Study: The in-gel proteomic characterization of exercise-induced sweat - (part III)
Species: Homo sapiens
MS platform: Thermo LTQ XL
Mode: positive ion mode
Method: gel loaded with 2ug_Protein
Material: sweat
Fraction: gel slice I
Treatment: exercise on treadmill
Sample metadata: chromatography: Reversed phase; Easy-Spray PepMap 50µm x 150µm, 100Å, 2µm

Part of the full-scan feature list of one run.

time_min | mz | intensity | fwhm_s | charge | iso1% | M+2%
27.61 | 537.037 | 1.7e4 | 67 | - | - | -
27.61 | 773.116 | 1.1e4 | 75 | - | - | -
27.61 | 411.010 | 1.0e4 | 82 | - | - | -
27.73 | 771.926 | 5.9e4 | 20 | - | - | -
27.73 | 870.914 | 5.8e4 | 20 | 2 | 68 | -
27.73 | 364.186 | 4.9e4 | 28 | - | - | -
27.73 | 846.401 | 4.7e4 | 20 | - | - | -
27.73 | 805.393 | 3.8e4 | 36 | 2 | 90 | -
27.73 | 847.464 | 3.4e4 | 28 | - | - | -
27.73 | 472.762 | 3.3e4 | 28 | - | - | -
27.73 | 420.998 | 3.0e4 | 142 | - | - | -
27.73 | 561.016 | 2.8e4 | 51 | - | - | -
27.73 | 730.862 | 2.7e4 | 43 | - | - | -
27.73 | 618.051 | 2.3e4 | 76 | - | - | -
27.73 | 539.035 | 1.9e4 | 68 | - | - | -
27.73 | 424.999 | 1.8e4 | 164 | - | - | -
27.73 | 431.016 | 1.2e4 | 117 | - | - | -
27.73 | 977.430 | 1.2e4 | 52 | - | - | -
27.73 | 369.984 | 1.0e4 | 89 | - | - | -
27.73 | 383.972 | 9.8e3 | 89 | - | - | -
27.84 | 816.900 | 6.0e4 | 21 | - | - | -
27.84 | 387.052 | 3.8e4 | 155 | - | - | -
27.84 | 1062.292 | 1.5e4 | 88 | - | - | -
27.84 | 979.291 | 1.2e4 | 44 | - | - | -
27.84 | 836.118 | 1.2e4 | 51 | - | - | -
27.84 | 418.994 | 8.0e3 | 51 | - | - | -
27.95 | 685.124 | 1.6e4 | 30 | - | - | -
27.95 | 686.117 | 1.3e4 | 104 | - | - | -
27.95 | 562.081 | 1.3e4 | 81 | - | - | -
27.95 | 596.069 | 1.0e4 | 67 | - | - | -
28.08 | 507.076 | 3.0e4 | 66 | - | - | -
28.08 | 351.049 | 1.0e4 | 140 | - | - | -
28.34 | 906.906 | 5.6e4 | 31 | - | - | -
28.34 | 895.943 | 4.0e4 | 25 | 2 | 131 | -
28.34 | 529.058 | 2.5e4 | 105 | - | - | -
28.34 | 671.637 | 2.2e4 | 53 | - | - | -
28.34 | 361.024 | 1.2e4 | 408 | - | - | -
28.49 | 725.699 | 3.1e4 | 68 | - | - | -
28.49 | 584.064 | 1.5e4 | 126 | - | - | -
28.63 | 530.207 | 5.7e4 | 45 | - | - | -
28.63 | 355.197 | 5.5e4 | 29 | - | - | -
28.63 | 1007.949 | 4.6e4 | 29 | - | - | -
28.63 | 816.423 | 4.2e4 | 52 | - | - | -
28.63 | 664.639 | 3.4e4 | 28 | - | - | -
28.63 | 685.385 | 3.1e4 | 21 | - | - | -
28.63 | 857.879 | 2.6e4 | 36 | - | - | -
28.63 | 664.972 | 1.8e4 | 51 | - | - | -
28.63 | 574.041 | 1.2e4 | 60 | - | - | -
28.63 | 416.035 | 1.1e4 | 318 | - | - | -
28.73 | 737.392 | 3.6e4 | 27 | 2 | 68 | -
28.73 | 891.125 | 1.3e4 | 68 | - | - | -
28.73 | 531.033 | 7.7e3 | 68 | - | - | -
28.83 | 620.320 | 3.5e4 | 21 | - | - | -
28.83 | 668.339 | 3.0e4 | 76 | - | - | -
28.83 | 706.069 | 9.8e3 | 60 | - | - | -
28.94 | 725.499 | 4.0e4 | 52 | - | - | -
28.94 | 504.106 | 1.1e4 | 305 | - | - | -
28.94 | 675.028 | 9.4e3 | 31 | - | - | -
29.08 | 684.121 | 4.9e4 | 39 | 1 | 30 | -
29.08 | 706.105 | 3.3e4 | 51 | - | - | -
29.08 | 970.529 | 3.1e4 | 24 | - | - | -
29.08 | 697.008 | 6.2e3 | 40 | - | - | -
29.21 | 432.884 | 9.2e3 | 186 | - | - | -
29.34 | 661.340 | 2.6e4 | 71 | - | - | -
29.34 | 893.140 | 1.5e4 | 79 | - | - | -
29.34 | 600.333 | 1.3e4 | 40 | - | - | -
29.34 | 372.099 | 7.3e3 | 40 | - | - | -
29.48 | 418.994 | 1.1e4 | 87 | - | - | -
29.61 | 671.112 | 4.5e4 | 47 | - | - | -
29.61 | 670.912 | 3.5e4 | 47 | - | - | -
29.61 | 671.313 | 2.9e4 | 48 | - | - | -
29.61 | 670.712 | 2.8e4 | 47 | - | - | -
29.61 | 954.929 | 2.4e4 | 39 | 2 | 114 | -
29.61 | 736.025 | 1.2e4 | 63 | - | - | -
29.74 | 471.073 | 6.0e4 | 79 | 1 | 23 | 15
29.74 | 1158.574 | 5.4e4 | 63 | 2 | 92 | -
29.74 | 905.397 | 4.3e4 | 31 | - | - | -
29.74 | 555.359 | 3.3e4 | 31 | - | - | -
29.74 | 838.886 | 2.5e4 | 31 | - | - | -
29.74 | 881.395 | 2.0e4 | 31 | 2 | 167 | -
29.74 | 720.053 | 2.0e4 | 47 | - | - | -
29.74 | 726.071 | 1.9e4 | 63 | - | - | -
29.74 | 744.839 | 1.9e4 | 47 | - | - | -
29.74 | 673.715 | 1.8e4 | 23 | - | - | -
29.74 | 736.396 | 1.6e4 | 31 | - | - | -
29.74 | 670.386 | 1.3e4 | 47 | - | - | -
29.74 | 671.512 | 1.2e4 | 71 | - | - | -
29.74 | 453.731 | 5.4e3 | 63 | - | - | -
29.88 | 447.255 | 3.8e4 | 31 | - | - | -
29.88 | 556.223 | 3.7e4 | 31 | - | - | -
29.88 | 608.926 | 3.4e4 | 47 | - | - | -
29.88 | 664.654 | 3.1e4 | 39 | - | - | -
29.88 | 1128.531 | 2.9e4 | 31 | - | - | -
29.88 | 574.234 | 2.4e4 | 47 | - | - | -
29.88 | 387.980 | 2.3e4 | 252 | - | - | -
29.88 | 807.344 | 1.6e4 | 78 | - | - | -
29.88 | 687.936 | 1.5e4 | 39 | - | - | -
29.88 | 609.260 | 1.3e4 | 39 | - | - | -
29.88 | 577.124 | 1.3e4 | 158 | - | - | -
29.88 | 375.992 | 1.2e4 | 185 | - | - | -
29.88 | 855.501 | 9.8e3 | 31 | - | - | -
30.00 | 647.323 | 5.4e4 | 31 | - | - | -
30.00 | 858.418 | 4.5e4 | 39 | 1 | 57 | -
30.00 | 415.181 | 4.3e4 | 31 | - | - | -
30.00 | 487.202 | 3.1e4 | 39 | - | - | -
30.00 | 672.677 | 2.6e4 | 39 | 3 | 78 | -
30.00 | 530.207 | 1.9e4 | 55 | - | - | -
30.00 | 359.163 | 1.2e4 | 39 | - | - | -
30.00 | 627.007 | 1.1e4 | 62 | - | - | -
30.00 | 607.739 | 1.1e4 | 47 | - | - | -
30.00 | 605.026 | 1.0e4 | 54 | - | - | -
30.13 | 965.466 | 5.0e4 | 24 | - | - | -
30.13 | 590.287 | 4.1e4 | 24 | - | - | -
30.13 | 852.382 | 3.9e4 | 24 | - | - | -
30.13 | 811.380 | 3.9e4 | 24 | - | - | -
30.13 | 734.348 | 3.6e4 | 31 | - | - | -
30.13 | 737.356 | 3.5e4 | 24 | - | - | -
30.13 | 821.386 | 3.5e4 | 24 | - | - | -
30.13 | 695.354 | 3.4e4 | 39 | 2 | 88 | -
30.13 | 698.684 | 3.1e4 | 24 | - | - | -
30.13 | 357.176 | 1.5e4 | 32 | - | - | -
30.13 | 623.012 | 9.4e3 | 126 | - | - | -
30.25 | 1051.497 | 3.2e4 | 32 | - | - | -
30.25 | 668.340 | 1.6e4 | 55 | - | - | -
30.25 | 864.061 | 1.3e4 | 71 | 3 | 202 | -
30.25 | 544.996 | 1.1e4 | 122 | - | - | -
30.39 | 684.122 | 4.2e4 | 47 | - | - | -
30.39 | 706.104 | 3.1e4 | 32 | - | - | -
30.39 | 373.080 | 7.1e3 | 134 | - | - | -
30.65 | 505.253 | 5.1e4 | 23 | - | - | -
30.65 | 603.271 | 4.3e4 | 47 | - | - | -
30.65 | 696.402 | 3.2e4 | 39 | - | - | -
30.65 | 1008.434 | 2.5e4 | 47 | - | - | -
30.65 | 493.055 | 2.1e4 | 102 | - | - | -
30.65 | 1007.519 | 1.9e4 | 47 | - | - | -
30.65 | 430.887 | 7.7e3 | 150 | - | - | -
30.78 | 675.027 | 1.5e4 | 98 | - | - | -
30.78 | 589.815 | 1.5e4 | 31 | - | - | -
30.78 | 1019.425 | 7.8e3 | 31 | - | - | -
30.78 | 505.102 | 7.7e3 | 63 | - | - | -
30.91 | 733.893 | 5.3e4 | 24 | 2 | 66 | -
30.91 | 745.880 | 5.2e4 | 24 | 2 | 65 | -
30.91 | 447.254 | 2.4e4 | 63 | - | - | -
30.91 | 445.192 | 1.8e4 | 63 | - | - | -
30.91 | 697.010 | 1.2e4 | 55 | - | - | -
30.91 | 922.403 | 1.1e4 | 63 | - | - | -
31.04 | 563.305 | 4.1e4 | 24 | - | - | -
31.04 | 698.679 | 3.1e4 | 55 | 3 | 115 | -
31.04 | 599.791 | 2.4e4 | 32 | - | - | -
31.04 | 488.306 | 2.4e4 | 24 | - | - | -
31.04 | 657.233 | 7.3e3 | 110 | - | - | -
31.17 | 1057.538 | 9.3e3 | 47 | - | - | -
31.17 | 614.268 | 8.0e3 | 32 | - | - | -
31.31 | 1050.037 | 3.4e4 | 56 | - | - | -
31.44 | 523.031 | 4.6e4 | 89 | - | - | -
31.44 | 525.026 | 1.0e4 | 56 | - | - | -
31.44 | 446.118 | 8.7e3 | 110 | - | - | -
31.44 | 402.041 | 8.6e3 | 32 | - | - | -
31.58 | 617.282 | 3.5e4 | 27 | 2 | 67 | -
31.58 | 545.013 | 3.2e4 | 89 | - | - | -
31.58 | 782.361 | 2.1e4 | 27 | - | - | -
31.70 | 666.570 | 5.4e4 | 19 | - | - | -
31.70 | 681.325 | 4.4e4 | 19 | - | - | -
31.70 | 681.575 | 3.4e4 | 43 | - | - | -
31.70 | 675.685 | 2.6e4 | 50 | - | - | -
31.70 | 430.087 | 2.4e4 | 262 | - | - | -
31.80 | 555.257 | 6.2e4 | 19 | - | - | -
31.80 | 673.008 | 5.7e4 | 35 | - | - | -
31.80 | 673.666 | 5.7e4 | 35 | - | - | -
31.80 | 403.204 | 5.3e4 | 19 | - | - | -
31.80 | 842.369 | 5.1e4 | 19 | - | - | -
31.80 | 678.997 | 5.1e4 | 19 | - | - | -
31.80 | 1024.469 | 4.6e4 | 35 | - | - | -
31.80 | 442.192 | 4.1e4 | 19 | - | - | -
31.80 | 682.338 | 3.9e4 | 43 | - | - | -
31.80 | 667.320 | 3.1e4 | 34 | - | - | -
31.80 | 373.134 | 2.2e4 | 26 | - | - | -
31.80 | 783.387 | 1.8e4 | 42 | - | - | -
31.80 | 527.263 | 1.6e4 | 35 | - | - | -
31.90 | 688.583 | 1.4e4 | 65 | - | - | -
32.02 | 809.377 | 5.5e4 | 35 | - | - | -
32.02 | 852.428 | 4.8e4 | 23 | - | - | -
32.02 | 681.825 | 9.0e3 | 50 | - | - | -
32.15 | 376.128 | 6.1e4 | 24 | - | - | -
32.15 | 713.337 | 5.5e4 | 24 | - | - | -
32.15 | 673.826 | 5.0e4 | 38 | 2 | 46 | -
32.15 | 453.730 | 4.8e4 | 24 | - | - | -
32.15 | 721.322 | 3.5e4 | 24 | - | - | -
32.15 | 706.339 | 2.7e4 | 23 | - | - | -
32.15 | 366.139 | 2.3e4 | 138 | - | - | -
32.28 | 673.576 | 2.9e4 | 31 | 2 | 123 | -
32.28 | 725.384 | 2.4e4 | 46 | - | - | -
32.28 | 905.346 | 2.1e4 | 65 | - | - | -
32.28 | 402.988 | 1.4e4 | 31 | - | - | -
32.54 | 461.179 | 4.9e4 | 30 | - | - | -
32.54 | 603.805 | 2.0e4 | 48 | - | - | -
32.54 | 653.338 | 2.0e4 | 30 | - | - | -
32.54 | 550.667 | 1.1e4 | 46 | - | - | -
32.66 | 672.584 | 5.1e4 | 26 | - | - | -
32.66 | 672.834 | 4.2e4 | 26 | - | - | -
32.78 | 539.463 | 1.7e4 | 56 | - | - | -
32.89 | 730.809 | 6.2e4 | 33 | 1 | 51 | -
32.89 | 428.249 | 5.9e4 | 33 | - | - | -
32.89 | 718.303 | 5.9e4 | 40 | 2 | 136 | -
32.89 | 736.298 | 5.6e4 | 54 | - | - | -
32.89 | 425.274 | 5.4e4 | 33 | - | - | -
32.89 | 995.569 | 5.4e4 | 33 | - | - | -
32.89 | 1034.583 | 5.1e4 | 33 | 1 | 53 | -
32.89 | 550.285 | 5.0e4 | 54 | - | - | -
32.89 | 657.337 | 4.6e4 | 54 | - | - | -
32.89 | 356.217 | 4.5e4 | 41 | - | - | -
32.89 | 368.155 | 3.9e4 | 40 | - | - | -
32.89 | 669.346 | 3.1e4 | 40 | - | - | -
32.89 | 1426.616 | 2.9e4 | 40 | - | - | -
32.89 | 948.427 | 2.3e4 | 33 | - | - | -
32.97 | 1398.663 | 5.7e4 | 26 | - | - | -
32.97 | 724.803 | 5.6e4 | 60 | - | - | -
32.97 | 431.168 | 5.1e4 | 19 | - | - | -
32.97 | 522.290 | 4.4e4 | 26 | - | - | -
32.97 | 541.333 | 4.0e4 | 26 | - | - | -
32.97 | 727.339 | 3.5e4 | 26 | - | - | -
32.97 | 721.818 | 3.5e4 | 33 | - | - | -
32.97 | 670.321 | 2.6e4 | 64 | - | - | -
32.97 | 430.174 | 2.6e4 | 26 | - | - | -
32.97 | 484.257 | 2.5e4 | 40 | - | - | -
32.97 | 687.436 | 2.0e4 | 33 | - | - | -
33.21 | 944.440 | 3.3e4 | 85 | - | - | -
33.45 | 905.439 | 6.2e4 | 38 | - | - | -
33.45 | 636.344 | 5.0e4 | 19 | - | - | -
33.45 | 517.765 | 4.4e4 | 19 | - | - | -
33.45 | 880.912 | 4.4e4 | 85 | - | - | -
33.45 | 708.331 | 4.2e4 | 71 | - | - | -
33.45 | 1292.626 | 4.0e4 | 27 | - | - | -
33.45 | 589.795 | 3.7e4 | 45 | - | - | -
33.45 | 786.871 | 3.3e4 | 53 | - | - | -
33.45 | 650.300 | 3.3e4 | 62 | - | - | -
33.45 | 579.288 | 2.2e4 | 38 | - | - | -
33.56 | 1042.929 | 5.2e4 | 45 | - | - | -
33.56 | 584.607 | 4.9e4 | 39 | - | - | -
33.56 | 924.925 | 4.3e4 | 70 | - | - | -
33.56 | 587.441 | 3.2e4 | 71 | - | - | -
33.66 | 707.932 | 6.1e4 | 77 | - | - | -
33.66 | 701.726 | 3.8e4 | 53 | - | - | -
33.66 | 591.802 | 3.3e4 | 85 | - | - | -
33.77 | 848.898 | 5.9e4 | 53 | - | - | -
33.77 | 881.414 | 4.3e4 | 47 | - | - | -
33.77 | 974.946 | 3.5e4 | 55 | - | - | -
33.77 | 746.023 | 3.4e4 | 38 | - | - | -
33.77 | 472.286 | 3.0e4 | 62 | - | - | -
33.86 | 924.423 | 3.7e4 | 70 | 1 | 63 | -
33.86 | 887.336 | 3.4e4 | 34 | - | - | -
33.86 | 944.840 | 2.6e4 | 50 | - | - | -
33.86 | 947.243 | 2.5e4 | 48 | - | - | -
33.86 | 844.412 | 2.4e4 | 58 | - | - | -
33.86 | 722.343 | 2.3e4 | 70 | - | - | -
33.86 | 668.312 | 2.3e4 | 89 | - | - | -
33.86 | 459.131 | 2.1e4 | 170 | - | - | -
33.97 | 708.133 | 5.7e4 | 53 | - | - | -
33.97 | 701.526 | 3.7e4 | 85 | - | - | -
33.97 | 733.395 | 2.3e4 | 64 | - | - | -
34.09 | 867.404 | 2.7e4 | 78 | - | - | -
34.09 | 548.285 | 1.7e4 | 89 | - | - | -
34.23 | 735.328 | 3.4e4 | 32 | - | - | -
34.23 | 650.635 | 2.0e4 | 117 | - | - | -
34.23 | 616.616 | 1.9e4 | 48 | - | - | -
34.37 | 525.026 | 1.8e4 | 48 | - | - | -
34.37 | 1024.529 | 1.8e4 | 117 | - | - | -
34.37 | 512.768 | 1.7e4 | 69 | - | - | -
34.37 | 848.396 | 1.3e4 | 70 | - | - | -
34.50 | 547.008 | 1.8e4 | 63 | - | - | -
34.63 | 962.171 | 3.5e4 | 31 | - | - | -
34.63 | 766.021 | 1.8e4 | 46 | - | - | -
34.76 | 900.456 | 2.7e4 | 31 | - | - | -
34.76 | 878.650 | 2.5e4 | 78 | - | - | -
34.76 | 905.803 | 1.7e4 | 38 | - | - | -
34.76 | 975.434 | 1.2e4 | 54 | - | - | -
34.76 | 704.327 | 1.1e4 | 46 | - | - | -
34.90 | 1087.578 | 3.0e4 | 23 | - | - | -
34.90 | 712.386 | 2.6e4 | 30 | - | - | -
34.90 | 786.370 | 1.7e4 | 46 | - | - | -
34.90 | 672.337 | 9.7e3 | 54 | - | - | -
34.90 | 586.327 | 9.2e3 | 78 | - | - | -
34.90 | 416.035 | 8.9e3 | 54 | - | - | -
35.02 | 720.330 | 1.5e4 | 54 | - | - | -
35.02 | 504.105 | 1.3e4 | 206 | - | - | -
35.26 | 1042.472 | 5.6e4 | 23 | 2 | 90 | -
35.26 | 894.471 | 1.9e4 | 46 | - | - | -
35.26 | 725.879 | 1.0e4 | 62 | - | - | -
35.39 | 577.124 | 8.4e3 | 39 | - | - | -
35.53 | 876.929 | 1.7e4 | 63 | - | - | -
35.67 | 722.341 | 1.3e4 | 63 | - | - | -
35.80 | 1037.475 | 5.1e4 | 54 | - | - | -
35.80 | 713.339 | 2.2e4 | 78 | - | - | -
35.80 | 588.277 | 2.2e4 | 55 | - | - | -
35.80 | 872.931 | 1.8e4 | 47 | - | - | -
35.91 | 560.338 | 6.1e4 | 39 | - | - | -
35.91 | 1386.652 | 6.1e4 | 23 | - | - | -
35.91 | 814.434 | 4.2e4 | 39 | - | - | -
35.91 | 357.176 | 4.0e4 | 39 | - | - | -
35.91 | 456.244 | 2.6e4 | 47 | - | - | -
35.91 | 710.798 | 2.4e4 | 23 | - | - | -
36.04 | 356.068 | 2.3e4 | 265 | - | - | -
36.04 | 507.807 | 1.2e4 | 47 | - | - | -
36.18 | 941.480 | 6.1e4 | 24 | 3 | 166 | -
36.18 | 775.897 | 4.5e4 | 24 | - | - | -
36.18 | 968.017 | 4.0e4 | 31 | 2 | 120 | -
36.18 | 917.492 | 3.6e4 | 31 | - | - | -
36.18 | 584.800 | 3.3e4 | 24 | - | - | -
36.18 | 499.746 | 2.7e4 | 24 | - | - | -
36.18 | 669.330 | 2.7e4 | 24 | - | - | -
36.18 | 897.441 | 2.2e4 | 56 | - | - | -
36.31 | 882.424 | 4.4e4 | 64 | - | - | -
36.31 | 890.395 | 2.6e4 | 48 | - | - | -
36.31 | 1018.426 | 2.1e4 | 31 | - | - | -
36.31 | 446.118 | 1.0e4 | 157 | - | - | -
36.44 | 1209.598 | 5.9e4 | 24 | - | - | -
36.44 | 1108.551 | 5.3e4 | 24 | - | - | -
36.44 | 846.473 | 4.6e4 | 40 | - | - | -
36.44 | 852.926 | 3.8e4 | 40 | 2 | 103 | -
36.44 | 431.084 | 1.5e4 | 113 | - | - | -
36.71 | 776.398 | 4.1e4 | 56 | 2 | 72 | -
36.71 | 972.465 | 3.2e4 | 24 | - | - | -
36.71 | 692.365 | 2.0e4 | 49 | - | - | -
36.84 | 675.028 | 6.2e4 | 41 | - | - | -
36.84 | 968.056 | 4.2e4 | 132 | - | - | -
36.84 | 1042.008 | 4.1e4 | 56 | 2 | 123 | -
36.84 | 868.427 | 2.8e4 | 48 | - | - | -
36.84 | 826.820 | 1.6e4 | 49 | - | - | -
36.98 | 959.453 | 3.9e4 | 49 | - | - | -
36.98 | 968.457 | 2.9e4 | 124 | - | - | -
36.98 | 960.121 | 2.2e4 | 57 | - | - | -
37.39 | 512.195 | 3.9e4 | 73 | - | - | -
37.39 | 802.406 | 2.3e4 | 64 | - | - | -
37.52 | 893.415 | 4.4e4 | 84 | - | - | -
37.67 | 1193.557 | 6.0e4 | 51 | 1 | 92 | -
37.67 | 588.277 | 5.5e4 | 40 | - | - | -
37.67 | 1076.482 | 4.7e4 | 32 | - | - | -
37.67 | 970.456 | 4.1e4 | 75 | - | - | -
37.67 | 956.254 | 3.1e4 | 75 | - | - | -
37.67 | 971.258 | 3.1e4 | 67 | - | - | -
37.67 | 822.380 | 2.4e4 | 64 | - | - | -
37.67 | 388.036 | 2.1e4 | 32 | - | - | -
37.67 | 715.275 | 1.3e4 | 65 | - | - | -
37.92 | 741.965 | 6.1e4 | 43 | - | - | -
37.92 | 741.564 | 5.9e4 | 27 | - | - | -
37.92 | 979.487 | 5.7e4 | 20 | - | - | -
37.92 | 1172.574 | 5.5e4 | 27 | - | - | -
37.92 | 882.426 | 5.5e4 | 35 | 2 | 109 | -
37.92 | 693.329 | 5.2e4 | 20 | - | - | -
37.92 | 757.390 | 5.0e4 | 27 | 2 | 47 | -
37.92 | 992.857 | 5.0e4 | 59 | - | - | -
37.92 | 917.441 | 4.8e4 | 35 | - | - | -
37.92 | 649.323 | 4.5e4 | 27 | - | - | -
37.92 | 927.446 | 4.4e4 | 20 | - | - | -
37.92 | 956.652 | 1.5e4 | 43 | - | - | -
38.02 | 971.059 | 5.4e4 | 84 | - | - | -
38.02 | 970.859 | 5.0e4 | 60 | - | - | -
38.02 | 956.052 | 4.9e4 | 51 | - | - | -
38.02 | 1725.477 | 4.5e4 | 20 | - | - | -
38.02 | 410.018 | 4.4e4 | 60 | - | - | -
38.02 | 957.856 | 3.9e4 | 43 | - | - | -
38.02 | 1149.035 | 2.9e4 | 108 | - | - | -
38.02 | 991.458 | 2.8e4 | 116 | - | - | -
38.02 | 1171.560 | 1.8e4 | 59 | - | - | -
38.12 | 746.877 | 4.2e4 | 51 | - | - | -
38.12 | 722.629 | 4.0e4 | 75 | - | - | -
38.12 | 932.698 | 3.7e4 | 70 | - | - | -
38.12 | 1202.571 | 3.5e4 | 59 | - | - | -
38.12 | 503.106 | 2.8e4 | 273 | - | - | -
38.12 | 970.257 | 1.6e4 | 92 | - | - | -
38.12 | 801.715 | 1.3e4 | 59 | - | - | -
38.25 | 967.459 | 5.3e4 | 75 | - | - | -
38.25 | 711.580 | 4.2e4 | 31 | - | - | -
38.25 | 971.458 | 3.0e4 | 75 | - | - | -
38.38 | 958.855 | 5.6e4 | 132 | - | - | -
38.38 | 712.381 | 4.6e4 | 47 | - | - | -
38.38 | 1014.868 | 4.0e4 | 48 | 1 | 69 | -
38.38 | 838.087 | 4.0e4 | 24 | - | - | -
38.38 | 889.974 | 2.4e4 | 72 | - | - | -
38.38 | 1205.910 | 1.6e4 | 97 | - | - | -
38.51 | 902.932 | 6.0e4 | 39 | 2 | 170 | -
38.51 | 604.290 | 5.7e4 | 57 | - | - | -
38.51 | 967.858 | 5.0e4 | 92 | - | - | -
38.51 | 992.658 | 4.9e4 | 117 | - | - | -
38.51 | 1095.494 | 4.7e4 | 53 | - | - | -
38.51 | 547.748 | 4.5e4 | 72 | 2 | 56 | -
38.51 | 970.659 | 3.7e4 | 140 | - | - | -
38.51 | 955.853 | 3.7e4 | 75 | - | - | -
38.51 | 389.181 | 3.5e4 | 124 | - | - | -
38.51 | 1198.568 | 3.1e4 | 124 | 1 | 52 | -
38.51 | 1562.237 | 2.3e4 | 57 | - | - | -
38.64 | 959.055 | 5.3e4 | 60 | - | - | -
38.64 | 960.858 | 5.2e4 | 32 | - | - | -
38.64 | 798.373 | 4.5e4 | 49 | - | - | -
38.64 | 824.441 | 4.4e4 | 24 | 2 | 111 | -
38.64 | 897.439 | 3.7e4 | 24 | - | - | -
38.64 | 1069.527 | 3.1e4 | 57 | - | - | -
38.64 | 712.583 | 1.9e4 | 48 | - | - | -
38.64 | 963.059 | 1.8e4 | 96 | - | - | -
38.64 | 698.345 | 9.6e3 | 41 | - | - | -
